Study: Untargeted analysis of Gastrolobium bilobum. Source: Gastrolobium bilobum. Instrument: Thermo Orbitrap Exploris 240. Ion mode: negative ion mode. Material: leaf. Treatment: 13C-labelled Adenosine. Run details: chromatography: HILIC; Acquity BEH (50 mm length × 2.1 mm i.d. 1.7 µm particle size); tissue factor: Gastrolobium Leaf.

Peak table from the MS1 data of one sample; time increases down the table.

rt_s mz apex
107 187.9418 3.4e5
107 229.9372 1.5e5
107 210.9693 8.2e4
107 196.9943 6.9e4
107 177.9032 6.2e4
107 117.0193 5.2e4
107 194.9058 2.6e5
107 187.0976 1.4e5
107 174.9542 1.1e5
107 273.8913 8.5e4
107 91.0242 6.5e4
107 325.1075 6.3e4
107 227.0549 6.3e4
107 208.9346 2.9e5
107 210.9314 1.5e5
107 223.9087 7.5e4
107 160.0616 7.3e4
107 272.8833 4.9e4
108 146.9660 2.9e5
108 116.9285 2.6e5
108 189.0350 1.4e5
108 235.9537 8.9e4
108 250.9818 7.4e4
108 187.0379 3.6e5
108 197.0667 3.2e5
108 151.0612 2.5e5
108 389.1123 1.2e5
108 112.0153 6.7e4
108 182.9780 6.3e4
108 265.0541 6.0e4
108 117.9287 5.3e4
108 286.9118 5.1e4
108 180.8996 1.6e5
108 192.9288 8.1e4
108 184.9160 5.9e4
108 188.9331 6.7e4
108 443.1195 1.9e5
108 234.7615 7.3e4
108 232.7639 7.0e4
108 242.9998 5.9e4
108 248.8872 5.7e4
108 247.9600 4.6e4
108 220.0826 3.7e5
108 119.0350 1.9e5
108 533.1517 1.6e5
108 384.0724 7.6e4
108 334.0757 4.5e5
108 523.1224 9.5e4
108 310.1146 6.2e4
108 101.0245 6.0e4
108 328.9042 4.9e4
109 241.0466 1.2e5
109 335.8911 8.1e4
109 166.9938 5.5e4
109 435.0911 1.6e5
109 330.1196 1.5e5
109 227.0567 8.2e4
109 366.0959 4.7e4
109 99.0088 5.5e4
109 150.0422 1.9e5
109 220.9597 9.6e4
109 286.9509 9.3e4
109 232.9246 9.1e4
109 163.0612 7.0e4
109 200.9529 5.9e4
109 283.0685 3.4e5
109 356.0727 2.1e5
109 245.9843 7.7e4
109 102.9488 5.5e4
109 288.0852 4.0e5
109 129.0193 2.5e5
109 182.0459 1.5e5
109 176.9496 5.1e4
110 142.9818 2.3e5
110 481.0964 2.1e5
110 351.0561 2.1e5
110 174.0170 1.0e5
110 160.0074 9.5e4
110 497.0702 5.3e4
110 165.0403 5.2e4
110 162.9869 4.7e4
110 367.0644 1.3e5
110 111.0200 1.1e5
110 145.0507 6.7e4
110 363.9731 4.6e4
110 155.0098 5.2e5
110 362.0731 1.6e5
110 234.8323 1.1e5
110 188.0564 9.9e4
110 299.0773 4.4e5
110 335.0541 2.4e5
110 289.0597 1.7e5
110 137.0245 7.7e4
110 291.0568 6.8e4
110 305.0822 4.7e4
110 355.1036 3.3e5
110 303.0853 1.7e5
110 268.1038 8.0e4
110 258.0750 6.2e4
110 174.0772 5.6e4
